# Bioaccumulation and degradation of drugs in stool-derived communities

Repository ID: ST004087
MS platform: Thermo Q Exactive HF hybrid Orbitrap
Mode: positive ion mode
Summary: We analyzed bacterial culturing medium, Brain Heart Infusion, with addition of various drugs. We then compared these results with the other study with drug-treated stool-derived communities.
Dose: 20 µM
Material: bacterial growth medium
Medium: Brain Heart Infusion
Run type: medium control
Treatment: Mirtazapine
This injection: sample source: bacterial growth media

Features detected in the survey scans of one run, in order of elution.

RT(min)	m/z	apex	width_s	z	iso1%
2.93	667.3309	4.9e5	2	-	-
2.93	277.6561	4.5e5	2	-	-
2.93	342.1775	4.3e5	2	-	-
2.93	390.9206	4.2e5	2	-	-
2.93	324.1670	4.0e5	4	-	-
2.93	167.0897	3.4e5	7	-	-
2.93	364.0655	3.1e6	2	-	-
2.93	234.1085	3.0e6	4	1	8
2.93	136.5896	2.6e6	2	-	-
2.93	285.2035	2.4e6	2	1	14
2.93	313.1746	1.2e6	2	-	-
2.93	361.2196	1.2e6	2	-	-
2.93	361.2081	9.6e5	4	-	-
2.93	381.7111	8.9e5	2	-	-
2.93	440.2383	8.3e5	2	-	-
2.93	436.2402	8.1e5	2	-	-
2.93	481.1603	8.0e5	2	-	-
2.93	404.2507	7.7e5	4	-	-
2.93	322.1799	6.0e5	2	-	-
2.93	323.6653	5.8e5	2	-	-
2.93	195.1233	5.1e5	2	-	-
2.93	597.3080	4.8e5	5	-	-
2.93	395.2037	4.7e5	2	-	-
2.94	333.2134	4.4e6	2	1	22
2.94	272.1718	4.3e6	4	-	-
2.94	157.0744	3.4e6	2	-	-
2.94	476.1991	3.1e6	2	1	16
2.94	446.2611	3.0e6	3	1	20
2.94	95.0607	1.1e6	2	-	-
2.94	589.3102	1.0e6	3	2	66
2.94	193.0819	1.0e6	2	-	-
2.94	221.0768	1.0e6	2	-	-
2.94	83.0608	9.4e5	3	-	-
2.94	152.0567	7.9e5	2	-	-
2.94	251.1919	7.5e5	2	-	-
2.94	408.2343	7.0e5	4	-	-
2.94	272.1900	5.5e5	3	-	-
2.94	427.2299	5.2e5	2	-	-
2.94	82.0533	5.2e5	2	-	-
2.94	207.6269	5.1e5	1	-	-
2.94	533.2940	4.7e5	4	-	-
2.94	421.1865	3.6e5	2	-	-
2.95	257.1974	1.8e6	2	-	-
2.95	400.2304	1.4e6	3	-	-
2.95	675.2833	1.4e6	2	-	-
2.95	260.1718	1.3e6	3	-	-
2.95	261.1196	1.1e6	2	-	-
2.95	675.3309	1.1e6	2	1	58
2.95	252.1345	1.1e6	2	-	-
2.95	695.6732	1.1e6	3	3	114
2.95	414.2463	9.4e5	3	-	-
2.95	265.2389	7.0e5	3	-	-
2.95	290.2074	6.0e5	4	-	-
2.95	158.0925	2.7e6	3	-	-
2.95	336.1403	1.6e6	2	-	-
2.95	175.7701	1.3e6	2	-	-
2.95	181.1566	1.2e6	2	-	-
2.95	315.7130	1.1e6	2	-	-
2.95	275.1792	5.9e5	2	-	-
2.95	329.1935	5.4e5	4	-	-
2.95	722.8475	3.2e5	2	-	-
2.96	457.2772	2.4e6	2	1	20
2.96	582.3022	1.3e6	3	2	47
2.96	315.2027	1.3e6	3	-	-
2.96	438.7360	7.7e5	3	-	-
2.96	388.2309	6.4e5	6	-	-
2.96	114.1028	6.3e5	2	-	-
2.97	86.0968	4.0e6	4	-	-
2.97	263.0875	2.5e6	2	-	-
2.97	138.1366	2.2e6	2	-	-
2.97	577.2466	2.1e6	2	-	-
2.97	293.2184	2.1e6	2	-	-
2.97	174.1350	1.1e6	2	-	-
2.97	101.1076	1.1e6	2	-	-
2.97	131.0835	8.9e5	2	-	-
2.97	102.0917	8.1e5	3	-	-
2.97	258.1870	8.0e5	4	-	-
2.97	241.1297	5.9e5	4	-	-
2.97	113.0711	5.1e5	3	-	-
2.97	111.0920	4.9e5	2	-	-
2.97	636.3206	4.8e5	2	-	-
2.97	440.2141	4.4e5	2	-	-
2.97	335.1559	4.3e5	2	-	-
2.97	459.2679	3.2e5	4	-	-
2.97	430.2414	4.0e6	2	1	20
2.97	396.2367	3.5e6	2	2	43
2.97	490.2146	3.0e6	2	-	-
2.97	372.2242	2.1e6	3	-	-
2.97	360.2242	1.8e6	4	-	-
2.97	70.0657	1.7e6	4	-	-
2.97	317.1933	1.6e6	3	-	-
2.97	112.0759	1.3e6	2	-	-
2.97	322.7083	1.2e6	2	-	-
2.97	669.3512	1.1e6	2	2	94
2.97	147.6140	1.1e6	2	-	-
2.97	112.0871	1.0e6	3	-	-
2.97	191.0663	9.8e5	2	-	-
2.97	92.1314	9.2e5	2	-	-
2.97	74.0244	8.0e5	2	-	-
2.97	475.2879	7.5e5	4	-	-
2.97	384.1881	7.2e5	2	-	-
2.97	301.1872	6.5e5	3	-	-
2.97	220.0929	5.7e5	3	-	-
2.97	609.2987	5.7e5	3	-	-
2.97	612.3089	5.6e5	2	-	-
2.97	476.2715	5.1e5	6	-	-
2.97	714.8744	4.3e5	2	-	-
2.98	289.1871	3.2e6	2	-	-
2.98	247.6580	3.1e6	3	-	-
2.98	213.0982	2.9e6	4	-	-
2.98	257.2337	2.7e6	3	-	-
2.98	494.3085	2.5e6	2	1	15
2.98	313.1871	1.6e6	2	-	-
2.98	390.2350	9.8e5	3	-	-
2.98	411.2171	9.5e5	3	-	-
2.98	371.6637	7.4e5	3	-	-
2.98	99.0920	6.6e5	2	-	-
2.98	431.2616	6.5e5	5	-	-
2.98	633.3448	5.1e5	5	-	-
2.98	98.0604	4.3e5	4	-	-
2.99	257.1245	2.2e6	4	-	-
2.99	391.2012	1.7e6	2	-	-
2.99	558.3249	1.1e6	2	-	-
2.99	402.2340	9.7e5	2	-	-
2.99	533.2744	9.4e5	2	-	-
2.99	213.1346	4.9e5	5	-	-
2.99	120.6073	4.4e5	2	-	-
2.99	391.1459	2.0e6	2	-	-
2.99	262.1035	1.7e6	3	-	-
2.99	285.1194	1.5e6	3	-	-
2.99	260.0532	1.1e6	2	-	-
2.99	347.2040	1.0e6	3	-	-
2.99	257.1790	8.9e5	3	-	-
2.99	447.2563	8.4e5	4	-	-
2.99	219.1471	7.1e5	2	-	-
2.99	493.1781	6.1e5	3	-	-
2.99	477.7509	5.4e5	3	2	89
3.00	321.1406	3.1e6	2	-	-
3.00	319.1976	2.6e6	3	-	-
3.00	222.6558	1.8e6	4	-	-
3.00	522.7643	1.7e6	2	2	44
3.00	375.1989	1.7e6	2	-	-
3.00	219.1340	1.6e6	2	-	-
3.00	416.2256	1.2e6	2	-	-
3.00	314.1462	1.1e6	3	-	-
3.00	657.3284	1.0e6	3	2	70
3.00	249.0718	9.7e5	2	-	-
3.00	695.3418	8.9e5	2	-	-
3.00	267.1565	8.1e5	2	-	-
3.00	534.2524	8.0e5	3	-	-
3.00	225.6448	7.8e5	2	-	-
3.00	64.0327	5.7e5	3	-	-
3.00	418.2296	5.3e5	2	-	-
3.00	443.2610	5.3e5	2	-	-
3.00	318.1769	4.9e5	2	-	-
3.00	340.1979	4.6e5	3	-	-
3.00	287.1482	4.5e5	2	-	-
3.00	406.2185	4.2e5	4	-	-
3.00	353.1755	3.8e5	2	-	-
3.00	64.0884	3.3e5	2	-	-
3.01	347.1928	3.7e6	2	1	16
3.01	208.6527	3.3e6	4	2	22
3.01	266.1787	2.6e6	2	2	35
3.01	319.1613	2.1e6	2	-	-
3.01	473.2723	1.3e6	2	-	-
3.01	578.7963	1.2e6	2	2	55
3.01	221.0768	1.1e6	2	-	-
3.01	662.3182	9.4e5	2	-	-
3.01	322.1545	6.3e5	2	-	-
3.01	458.2373	5.5e5	2	-	-
3.01	406.1573	5.2e5	3	-	-
3.01	291.1739	5.0e5	3	-	-
3.01	587.2924	4.7e5	2	-	-
3.01	195.1514	3.7e5	3	-	-
3.01	331.1977	3.6e5	4	-	-
3.01	62.0395	3.3e5	2	-	-
3.02	270.1198	3.1e6	3	1	11
3.02	333.1882	2.0e6	3	-	-
3.02	251.1666	2.0e6	3	2	23
3.02	318.1297	1.8e6	3	-	-
3.02	388.2919	1.7e6	4	1	22
3.02	294.1482	1.4e6	2	-	-
3.02	662.8227	1.3e6	3	2	92
3.02	523.7526	1.3e6	3	2	38
3.02	416.2982	1.1e6	4	-	-
3.02	489.2662	1.1e6	3	-	-
3.02	163.1078	9.8e5	3	-	-
3.02	230.1681	9.6e5	2	-	-
3.02	409.7346	8.8e5	2	2	40
3.02	349.2077	8.3e5	3	-	-
3.02	244.1715	7.8e5	3	2	29
3.02	374.2147	7.4e5	3	-	-
3.02	405.2102	7.2e5	2	-	-
3.02	429.2454	6.5e5	3	-	-
3.02	226.0823	5.5e5	3	-	-
3.02	376.1461	5.3e5	3	-	-
3.02	418.2048	5.1e5	4	-	-
3.02	445.3135	5.1e5	3	-	-
3.02	390.2103	4.6e5	4	-	-
3.02	342.1408	4.5e5	3	-	-
